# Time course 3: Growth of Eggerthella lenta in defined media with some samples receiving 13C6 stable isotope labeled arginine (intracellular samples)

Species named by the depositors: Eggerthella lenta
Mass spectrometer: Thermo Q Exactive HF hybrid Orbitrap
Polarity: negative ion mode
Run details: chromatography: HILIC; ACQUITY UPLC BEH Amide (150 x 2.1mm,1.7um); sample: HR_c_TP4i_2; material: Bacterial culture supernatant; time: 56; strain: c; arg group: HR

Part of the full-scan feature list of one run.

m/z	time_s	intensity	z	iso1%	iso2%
91.0071	480	2.1e4	-	-	-
144.9301	480	1.8e4	-	-	-
185.9113	480	1.4e4	-	-	-
338.8595	480	1.3e4	-	-	-
89.0245	481	1.6e5	-	-	-
118.9242	481	7.4e4	-	-	-
195.9059	481	5.4e4	-	-	-
240.8711	481	1.9e4	-	-	-
144.9165	481	1.9e4	-	-	-
187.1089	481	1.6e4	-	-	-
164.8976	481	1.5e4	-	-	-
343.8937	481	1.5e4	-	-	-
273.8913	482	7.2e4	-	-	-
160.9356	482	6.0e4	-	-	-
233.9709	482	3.4e4	-	-	-
214.8799	482	2.9e4	-	-	-
137.8919	482	2.0e4	-	-	-
154.9657	482	2.1e5	-	-	-
115.9162	482	3.3e4	-	-	-
274.8912	482	1.8e4	-	-	-
182.8967	482	1.6e4	-	-	-
234.8725	482	1.4e4	-	-	-
101.9809	482	1.4e4	-	-	-
170.8710	482	1.4e4	-	-	-
118.0510	483	1.4e5	-	-	-
96.9697	483	1.1e5	-	-	-
285.9088	483	3.3e4	-	-	-
199.8512	483	3.1e4	-	-	-
61.9970	483	2.3e4	-	-	-
212.1335	483	1.6e4	-	-	-
349.8676	483	1.6e4	-	-	-
183.9344	483	1.4e4	-	-	-
213.8800	484	1.4e5	-	-	-
111.0201	484	1.3e5	-	-	-
177.9032	484	1.1e5	-	-	-
223.9087	484	1.0e5	-	-	-
135.8948	484	5.0e4	-	-	-
335.8914	484	4.9e4	-	-	-
180.8997	484	3.9e4	-	-	-
119.9076	484	3.5e4	-	-	-
200.8590	484	2.9e4	-	-	-
256.8464	484	2.7e4	-	-	-
196.8948	484	2.6e4	-	-	-
192.9002	484	2.6e4	-	-	-
159.9392	484	2.4e4	-	-	-
325.8626	484	2.2e4	-	-	-
264.8822	484	1.9e4	-	-	-
196.9030	484	1.8e4	-	-	-
174.8872	484	1.7e4	-	-	-
219.8456	484	1.5e4	-	-	-
229.8744	484	1.4e4	-	-	-
317.8307	484	1.3e4	-	-	-
257.8195	485	2.6e4	-	-	-
224.9087	485	2.0e4	-	-	-
136.9099	485	1.8e4	-	-	-
115.8964	485	3.4e4	-	-	-
90.9337	485	2.4e4	-	-	-
132.9002	486	2.3e4	-	-	-
265.8512	486	2.1e4	-	-	-
267.8482	486	1.8e4	-	-	-
136.8631	487	2.5e4	-	-	-
153.8686	487	2.2e4	-	-	-
243.8996	487	2.2e4	-	-	-
275.8800	487	2.1e4	-	-	-
169.8340	487	2.0e4	-	-	-
167.8368	487	1.6e4	-	-	-
215.8769	488	4.8e4	-	-	-
161.9137	488	4.3e4	-	-	-
294.8311	488	3.3e4	-	-	-
315.8337	488	2.0e4	-	-	-
147.0002	488	1.4e4	-	-	-
132.8679	488	7.6e4	-	-	-
119.9470	488	5.9e4	-	-	-
207.9187	488	4.0e4	-	-	-
255.8224	488	2.8e4	-	-	-
408.8236	488	2.3e4	-	-	-
121.9441	488	2.2e4	-	-	-
91.0079	488	1.7e4	-	-	-
187.8612	488	1.7e4	-	-	-
316.9095	490	2.4e4	-	-	-
238.8702	490	1.6e4	-	-	-
216.8539	490	4.9e4	-	-	-
61.9791	490	2.9e4	-	-	-
116.9333	490	1.9e4	-	-	-
327.0789	491	1.9e5	1	12	-
129.9364	491	1.6e5	-	-	-
130.0510	491	1.5e5	-	-	-
186.9340	491	1.5e5	-	-	-
111.0201	491	1.4e5	-	-	-
114.9341	491	1.2e5	-	-	-
176.0097	491	1.1e5	-	-	-
157.9313	491	9.7e4	-	-	-
291.0297	491	9.4e4	-	-	-
257.9690	491	8.7e4	-	-	-
238.0100	491	8.1e4	-	-	-
327.0056	491	8.0e4	-	-	-
181.0927	491	7.6e4	-	-	-
118.9269	491	7.2e4	-	-	-
189.9404	491	6.8e4	-	-	-
143.9520	491	6.0e4	-	-	-
142.9440	491	5.9e4	-	-	-
395.0664	491	5.3e4	-	-	-
304.0529	491	4.7e4	-	-	-
129.0194	491	3.9e4	-	-	-
326.9668	491	3.6e4	-	-	-
341.0301	491	3.4e4	-	-	-
202.0126	491	3.2e4	-	-	-
293.1762	491	3.1e4	-	-	-
285.9378	491	3.0e4	-	-	-
156.9836	491	2.7e4	-	-	-
412.0879	491	2.6e4	-	-	-
325.9566	491	2.3e4	-	-	-
156.9760	491	2.3e4	-	-	-
83.9309	491	2.3e4	-	-	-
271.0163	491	2.1e4	-	-	-
165.0193	491	2.0e4	-	-	-
98.9491	491	2.0e4	-	-	-
209.9443	491	1.9e4	-	-	-
204.9321	491	1.7e4	-	-	-
85.9466	491	1.7e4	-	-	-
189.8891	491	1.6e4	-	-	-
473.0101	491	1.6e4	-	-	-
128.9286	491	1.6e4	-	-	-
180.0894	491	1.5e4	-	-	-
63.9926	491	1.5e4	-	-	-
243.9973	491	1.4e4	-	-	-
173.9864	492	1.7e5	-	-	-
304.9847	492	1.7e5	1	13	-
105.0194	492	1.6e5	1	9	-
72.0091	492	1.5e5	-	-	-
240.0208	492	1.3e5	-	-	-
409.0793	492	1.3e5	-	-	-
254.0260	492	1.3e5	-	-	-
68.9958	492	1.1e5	-	-	-
378.0376	492	9.7e4	-	-	-
256.9848	492	8.8e4	-	-	-
119.0479	492	8.8e4	-	-	-
147.0299	492	7.4e4	-	-	-
149.0455	492	6.8e4	-	-	-
201.9732	492	6.8e4	-	-	-
410.0869	492	5.8e4	-	-	-
478.0748	492	5.6e4	-	-	-
275.0655	492	5.5e4	-	-	-
262.9735	492	5.3e4	-	-	-
322.0132	492	4.9e4	-	-	-
291.9364	492	4.4e4	-	-	-
325.9977	492	4.3e4	-	-	-
216.0280	492	4.2e4	-	-	-
178.1100	492	4.2e4	-	-	-
249.9423	492	4.1e4	-	-	-
332.0321	492	3.5e4	-	-	-
292.0165	492	3.1e4	-	-	-
431.0611	492	3.1e4	-	-	-
178.0067	492	3.0e4	-	-	-
288.9368	492	3.0e4	-	-	-
293.0291	492	2.8e4	-	-	-
272.9949	492	2.8e4	-	-	-
335.0392	492	2.8e4	-	-	-
161.0457	492	2.7e4	-	-	-
359.0164	492	2.7e4	-	-	-
288.0256	492	2.7e4	-	-	-
546.0626	492	2.6e4	-	-	-
329.0034	492	2.6e4	-	-	-
80.9748	492	2.5e4	-	-	-
215.9813	492	2.4e4	-	-	-
178.0179	492	2.3e4	-	-	-
214.0389	492	2.1e4	-	-	-
137.0834	492	2.0e4	-	-	-
64.7453	492	1.9e4	-	-	-
123.0089	492	1.9e4	-	-	-
112.9643	492	1.8e4	-	-	-
64.7734	492	1.7e4	-	-	-
315.9529	492	1.7e4	-	-	-
290.9372	492	1.7e4	-	-	-
212.9893	492	1.6e4	-	-	-
113.9414	492	1.6e4	-	-	-
394.9928	492	1.5e4	-	-	-
138.9706	492	1.4e5	-	-	-
405.0218	492	7.5e4	-	-	-
198.9793	492	3.6e4	-	-	-
98.9545	492	2.6e4	-	-	-
117.6904	492	2.5e4	-	-	-
480.0755	492	2.2e4	-	-	-
256.0861	492	1.9e4	-	-	-
158.9391	492	1.8e4	-	-	-
165.0226	492	1.7e4	-	-	-
354.0246	492	1.6e4	-	-	-
463.0538	492	1.5e4	-	-	-
407.0227	492	1.5e4	-	-	-
245.9209	492	1.4e4	-	-	-
89.0245	493	1.9e5	-	-	-
203.9367	493	7.0e4	-	-	-
190.8885	493	4.0e4	-	-	-
94.9807	493	4.0e4	-	-	-
207.9471	493	3.3e4	-	-	-
362.8757	493	3.1e4	-	-	-
305.9976	493	2.6e4	-	-	-
84.9388	493	2.3e4	-	-	-
187.8947	493	2.3e4	-	-	-
101.9414	493	2.3e4	-	-	-
137.0357	493	2.3e4	-	-	-
243.9238	493	2.2e4	-	-	-
184.8899	493	2.2e4	-	-	-
231.9100	493	2.1e4	-	-	-
267.9530	493	2.1e4	-	-	-
247.9905	493	2.0e4	-	-	-
130.9365	493	2.0e4	-	-	-
229.9440	493	2.0e4	-	-	-
84.0092	493	1.8e4	-	-	-
140.9862	494	3.7e4	-	-	-
390.8707	494	3.4e4	-	-	-
171.9470	494	3.4e4	-	-	-
296.9616	494	2.7e4	-	-	-
248.9220	494	1.7e5	1	13	-
231.9935	494	6.1e4	-	-	-
221.9029	494	2.8e4	-	-	-
219.9761	494	1.6e4	-	-	-
115.9158	495	1.7e4	-	-	-
270.9431	495	1.6e4	-	-	-
263.9816	496	3.9e4	-	-	-
285.9633	496	3.1e4	-	-	-
331.9691	496	2.8e4	-	-	-
265.9818	496	1.6e4	-	-	-
156.0125	496	1.5e4	-	-	-
206.9059	496	1.5e4	-	-	-
177.9032	497	1.0e5	-	-	-
223.9087	497	8.8e4	-	-	-
273.8913	497	8.0e4	-	-	-
160.9356	497	6.8e4	-	-	-
159.0776	497	4.8e4	-	-	-
316.9096	497	4.5e4	-	-	-
240.8711	497	2.7e4	-	-	-
115.9158	497	2.0e4	-	-	-
312.9562	497	2.0e4	-	-	-
353.9511	497	1.7e4	-	-	-
237.8713	497	1.5e4	-	-	-
143.9157	497	1.5e4	-	-	-
238.8703	497	1.5e4	-	-	-
142.9818	497	1.4e4	-	-	-
207.9313	498	2.8e4	-	-	-
115.9268	498	2.0e4	-	-	-
193.0700	498	1.4e4	-	-	-
146.9727	498	1.3e4	-	-	-
178.1100	500	1.3e5	-	-	-
299.9193	500	7.1e4	-	-	-
219.9553	500	2.4e4	-	-	-
274.8912	500	1.9e4	-	-	-
256.8466	500	1.9e4	-	-	-
130.0510	500	1.5e5	-	-	-
61.9794	500	3.1e4	-	-	-
91.0002	500	1.9e4	-	-	-
196.9032	500	1.7e4	-	-	-
136.8917	501	8.6e4	-	-	-
119.9470	501	7.3e4	-	-	-
245.1145	501	2.5e4	-	-	-
121.9440	501	2.4e4	-	-	-
101.9809	501	1.6e4	-	-	-
387.1149	503	2.6e4	-	-	-
346.9934	503	2.0e4	-	-	-
404.1050	503	1.6e4	-	-	-
147.9630	503	1.4e4	-	-	-
165.8945	503	3.0e4	-	-	-
132.9002	503	1.5e4	-	-	-
89.0245	504	1.6e5	-	-	-
201.9062	504	6.3e4	-	-	-
180.9731	504	4.6e4	-	-	-
214.8799	504	4.4e4	-	-	-
285.9089	504	2.4e4	-	-	-
136.8631	504	2.3e4	-	-	-
264.8822	504	1.8e4	-	-	-
159.9392	504	1.8e4	-	-	-
104.9539	504	1.6e4	-	-	-
267.8482	504	1.5e4	-	-	-
213.8799	505	1.8e5	-	-	-
113.9263	505	1.4e5	-	-	-
317.0993	505	1.1e5	-	-	-
132.8679	505	8.1e4	-	-	-
255.8224	505	4.9e4	-	-	-
257.8195	505	4.7e4	-	-	-
318.1028	505	4.1e4	-	-	-
325.0173	505	3.4e4	-	-	-
335.8914	505	3.3e4	-	-	-
294.8312	505	2.2e4	-	-	-
260.9164	505	1.9e4	-	-	-
239.9034	505	1.9e4	-	-	-
317.8305	505	1.9e4	-	-	-
325.8626	505	1.9e4	-	-	-
259.8164	505	1.8e4	-	-	-
219.8456	505	1.7e4	-	-	-
146.9724	505	1.6e4	-	-	-
216.8770	505	1.5e4	-	-	-
229.8744	505	1.5e4	-	-	-
197.8901	505	1.4e4	-	-	-
196.8773	505	1.4e4	-	-	-
300.9205	505	1.4e4	-	-	-
145.9311	505	1.3e4	-	-	-
257.8567	505	1.3e4	-	-	-
163.8975	506	8.7e4	-	-	-
184.9160	506	3.8e4	-	-	-
135.8948	506	3.2e4	-	-	-
315.8337	506	3.0e4	-	-	-
153.8686	506	2.8e4	-	-	-
194.9244	506	2.3e4	-	-	-
160.8421	506	2.3e4	-	-	-
170.8710	506	1.7e4	-	-	-
167.8368	506	1.6e4	-	-	-
349.8678	506	1.6e4	-	-	-
386.8417	506	1.6e4	-	-	-
169.8341	506	1.4e4	-	-	-
159.8869	506	1.4e4	-	-	-
180.8997	506	4.0e4	-	-	-
91.0071	506	2.3e4	-	-	-
155.8657	506	1.6e4	-	-	-
182.8967	506	1.4e4	-	-	-
215.8688	506	1.3e4	-	-	-
129.9758	507	1.9e5	-	-	-
258.9161	507	7.4e4	-	-	-
215.8769	507	6.6e4	-	-	-
326.9036	507	6.3e4	-	-	-
134.8652	507	5.1e4	-	-	-
248.9606	507	5.0e4	-	-	-
161.9137	507	4.4e4	-	-	-
207.9187	507	4.3e4	-	-	-
196.8948	507	4.2e4	-	-	-
102.9569	507	3.8e4	-	-	-
229.9011	507	3.8e4	-	-	-
394.8911	507	3.1e4	-	-	-
162.8392	507	2.6e4	-	-	-
189.8581	507	2.0e4	-	-	-
224.9087	507	1.9e4	-	-	-
168.8363	507	1.8e4	-	-	-
328.9042	507	1.7e4	-	-	-
136.9098	507	1.6e4	-	-	-
408.8236	507	1.6e4	-	-	-
275.9062	507	1.5e4	-	-	-
275.8800	507	1.5e4	-	-	-
61.9897	507	1.5e4	-	-	-
332.8696	507	1.4e4	-	-	-
403.8788	507	1.4e4	-	-	-
164.9571	508	6.5e4	-	-	-
197.9632	508	5.8e4	-	-	-
187.8611	508	3.4e4	-	-	-
316.9481	508	2.3e4	-	-	-
265.8512	508	2.3e4	-	-	-
147.0002	508	2.1e4	-	-	-
178.9033	508	1.9e4	-	-	-
243.8995	508	1.9e4	-	-	-
367.9070	508	1.7e4	-	-	-
232.9450	508	1.7e4	-	-	-
312.8365	508	1.7e4	-	-	-
254.9268	508	1.7e4	-	-	-
237.8978	508	1.4e4	-	-	-
281.8724	508	1.4e4	-	-	-
232.0262	509	2.6e4	-	-	-
170.8334	509	2.6e4	-	-	-
164.0388	510	1.4e5	-	-	-
192.9002	510	3.5e4	-	-	-
258.0806	510	1.5e4	-	-	-
284.9799	511	2.9e4	-	-	-
213.0494	512	2.0e5	-	-	-
230.0396	512	9.4e4	-	-	-
214.0527	512	6.6e4	-	-	-
281.0369	512	4.9e4	-	-	-
127.0514	512	4.1e4	-	-	-
244.9869	512	3.9e4	-	-	-
231.0429	512	3.1e4	-	-	-
265.0209	512	3.0e4	-	-	-
200.9974	512	2.8e4	-	-	-
203.0207	512	2.4e4	-	-	-
182.9867	512	2.1e4	-	-	-
358.9799	512	2.0e4	-	-	-
282.0403	512	1.9e4	-	-	-
243.0390	512	1.6e4	-	-	-
331.9959	512	2.4e4	-	-	-
290.9924	512	2.4e4	-	-	-
245.9903	512	1.5e4	-	-	-
333.0090	512	1.4e4	-	-	-
96.9697	513	1.9e5	-	-	-
115.9245	513	3.5e4	-	-	-
115.9255	513	1.7e4	-	-	-
116.9528	514	2.2e4	-	-	-
185.9474	514	7.0e4	-	-	-
272.0867	514	6.3e4	-	-	-
105.0194	514	5.7e4	-	-	-
90.9877	514	5.4e4	-	-	-
193.9313	514	4.9e4	-	-	-
157.9313	514	4.6e4	-	-	-
116.9049	514	3.6e4	-	-	-
362.8758	514	3.3e4	1	35	-
330.9850	514	3.2e4	-	-	-
143.9520	514	3.1e4	-	-	-
258.9791	514	2.7e4	-	-	-
273.0900	514	2.7e4	-	-	-
359.9680	514	2.4e4	-	-	-
167.9795	514	2.4e4	-	-	-
165.0192	514	1.7e4	-	-	-
200.0235	514	1.6e4	-	-	-
324.9866	514	1.6e4	-	-	-
195.9284	514	1.5e4	-	-	-
86.0248	514	1.5e4	-	-	-
